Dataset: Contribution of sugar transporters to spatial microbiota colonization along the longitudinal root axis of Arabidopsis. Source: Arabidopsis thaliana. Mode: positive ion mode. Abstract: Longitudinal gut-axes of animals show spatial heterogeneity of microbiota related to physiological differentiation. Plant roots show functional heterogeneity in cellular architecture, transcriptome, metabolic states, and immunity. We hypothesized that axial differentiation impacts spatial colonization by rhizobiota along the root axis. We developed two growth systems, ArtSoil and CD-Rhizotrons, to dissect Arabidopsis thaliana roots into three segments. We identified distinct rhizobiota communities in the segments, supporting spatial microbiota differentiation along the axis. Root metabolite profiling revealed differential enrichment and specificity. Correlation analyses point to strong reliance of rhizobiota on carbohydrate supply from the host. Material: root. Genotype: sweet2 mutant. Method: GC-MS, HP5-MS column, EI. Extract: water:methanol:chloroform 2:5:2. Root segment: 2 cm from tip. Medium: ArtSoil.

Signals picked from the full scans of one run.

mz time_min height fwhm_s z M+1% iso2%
196.1 23.93 2.9e3 2 - - -
181.0 23.93 2.9e3 3 - - -
204.1 23.93 2.6e3 4 - - -
141.1 23.93 2.6e3 2 - - -
178.0 23.93 2.5e3 3 - - -
101.0 23.93 2.5e3 2 - - -
289.2 23.93 2.2e3 2 - - -
346.0 23.93 2.2e3 155 - - -
211.0 23.93 2.1e3 3 - - -
315.1 23.93 2.0e3 3 - - -
80.1 23.93 2.0e3 3 - - -
345.1 23.93 1.9e3 3 - - -
84.0 23.93 1.9e3 3 - - -
70.1 23.93 1.8e3 4 - - -
230.1 23.93 1.6e3 2 - - -
158.1 23.93 5.5e3 3 - - -
354.3 23.93 4.8e3 2 - - -
228.1 23.93 3.6e3 2 - - -
82.1 23.93 2.9e3 3 - - -
395.4 23.93 2.6e3 2 - - -
183.1 23.93 2.5e3 2 - - -
248.2 23.93 2.0e3 2 - - -
239.0 23.93 1.8e3 4 - - -
198.0 23.93 1.6e3 2 - - -
484.4 23.93 2.2e3 2 - - -
250.1 23.93 1.9e3 3 - - -
156.0 24.19 1.9e3 73 - - -
222.0 24.36 1.9e3 5 - - -
295.1 24.37 3.0e3 4 1 30 27
223.0 24.37 2.2e3 5 1 25 -
221.1 24.38 7.6e3 4 - - -
369.1 24.38 1.8e3 4 - - -
97.0 24.57 2.3e3 2 - - -
96.9 24.66 2.7e3 58 - - -
431.1 24.67 4.1e3 3 1 30 -
504.1 24.67 2.5e3 3 - - -
369.1 24.67 4.2e3 3 - - -
296.0 24.67 2.8e3 3 - - -
297.0 24.67 1.7e3 3 - - -
295.1 24.68 8.3e3 3 - - -
342.0 24.68 3.0e3 4 - - -
415.0 24.68 2.8e3 3 1 43 -
505.1 24.68 2.0e3 3 1 37 19
370.1 24.68 1.9e3 3 - - -
429.1 24.68 1.4e4 3 1 43 -
503.1 24.68 4.9e3 3 - - -
325.0 24.68 1.9e3 4 1 37 -
279.0 24.68 1.7e3 3 - - -
401.0 24.69 2.5e3 3 - - -
204.0 24.76 2.3e3 5 - - -
236.0 24.94 1.7e3 2 - - -
219.0 24.95 1.9e3 4 - - -
97.1 25.00 1.7e3 2 - - -
134.0 25.22 1.8e3 27 - - -
66.0 25.44 1.8e3 71 - - -
385.3 25.46 1.6e3 5 - - -
67.0 25.47 1.8e3 14 - - -
129.0 25.48 4.4e3 8 - - -
96.9 25.49 2.8e3 73 - - -
221.0 25.58 4.2e3 5 1 25 -
295.0 25.58 1.8e3 4 - - -
324.9 25.83 2.0e3 7 - - -
503.1 25.84 3.1e3 4 - - -
223.0 25.84 2.8e3 4 - - -
295.1 25.84 5.2e3 4 - - -
296.0 25.84 1.8e3 4 - - -
355.1 25.84 1.4e4 4 1 38 25
429.1 25.85 9.2e3 4 1 44 27
222.1 25.85 3.9e3 4 - - -
342.0 25.85 2.5e3 6 - - -
400.9 25.85 1.8e3 4 - - -
504.1 25.85 1.6e3 4 - - -
369.1 25.85 2.9e3 4 - - -
297.0 25.85 1.6e3 4 - - -
415.0 25.86 2.4e3 4 - - -
316.2 25.94 5.7e3 3 - - -
175.1 25.94 2.9e3 4 - - -
156.0 26.34 1.9e3 45 - - -
96.9 26.51 2.8e3 26 - - -
183.1 26.69 1.6e3 3 - - -
